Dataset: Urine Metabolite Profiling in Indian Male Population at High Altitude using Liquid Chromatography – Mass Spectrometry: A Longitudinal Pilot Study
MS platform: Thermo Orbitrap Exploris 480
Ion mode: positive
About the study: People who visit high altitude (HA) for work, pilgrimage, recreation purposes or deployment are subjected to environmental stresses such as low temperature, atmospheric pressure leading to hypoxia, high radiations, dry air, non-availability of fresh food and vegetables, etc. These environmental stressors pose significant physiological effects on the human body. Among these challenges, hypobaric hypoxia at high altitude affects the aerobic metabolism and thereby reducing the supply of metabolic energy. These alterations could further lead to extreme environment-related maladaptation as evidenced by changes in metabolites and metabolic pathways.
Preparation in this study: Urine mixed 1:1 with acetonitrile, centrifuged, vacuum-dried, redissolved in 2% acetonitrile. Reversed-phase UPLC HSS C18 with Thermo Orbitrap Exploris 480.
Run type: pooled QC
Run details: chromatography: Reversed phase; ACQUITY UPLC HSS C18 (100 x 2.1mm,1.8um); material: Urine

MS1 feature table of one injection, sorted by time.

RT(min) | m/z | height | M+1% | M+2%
8.32 | 286.311 | 3.4e6 | - | -
8.35 | 242.284 | 1.4e7 | 18 | -
8.35 | 118.086 | 7.2e6 | - | -
8.37 | 458.348 | 4.4e6 | 26 | -
8.39 | 356.353 | 4.3e6 | 27 | -
8.40 | 358.332 | 8.2e6 | 21 | -
8.40 | 104.071 | 7.3e6 | - | -
8.42 | 344.316 | 2.9e6 | - | -
8.45 | 118.086 | 7.4e6 | - | -
8.47 | 102.128 | 6.3e6 | - | -
8.48 | 104.071 | 7.9e6 | - | -
8.48 | 146.081 | 3.8e6 | - | -
8.50 | 105.033 | 4.5e6 | - | -
8.50 | 152.071 | 2.9e6 | - | -
8.51 | 263.212 | 5.0e6 | 14 | -
8.55 | 386.327 | 1.4e7 | 22 | -
8.56 | 144.102 | 3.7e6 | - | -
8.61 | 358.368 | 6.9e6 | 20 | -
8.61 | 105.033 | 4.6e6 | - | -
8.61 | 371.327 | 3.0e6 | 18 | -
8.64 | 104.071 | 7.4e6 | - | -
8.64 | 185.128 | 6.5e6 | - | -
8.66 | 146.081 | 4.1e6 | - | -
8.66 | 101.071 | 2.9e6 | - | -
8.69 | 144.102 | 3.7e6 | - | -
8.71 | 118.086 | 7.3e6 | - | -
8.73 | 284.331 | 6.2e6 | 25 | -
8.77 | 104.071 | 7.7e6 | - | -
8.79 | 118.086 | 8.4e6 | - | -
8.81 | 204.138 | 3.6e6 | - | -
8.81 | 130.050 | 3.3e6 | - | -
8.82 | 115.070 | 6.2e6 | 3 | -
8.84 | 102.128 | 8.4e6 | - | -
8.85 | 414.358 | 6.2e6 | 24 | -
8.85 | 144.102 | 3.6e6 | - | -
8.87 | 130.050 | 3.6e6 | - | -
8.90 | 620.437 | 2.6e6 | 47 | -
8.92 | 105.033 | 4.3e6 | - | -
8.92 | 576.411 | 2.7e6 | 34 | -
8.95 | 104.071 | 7.8e6 | 6 | -
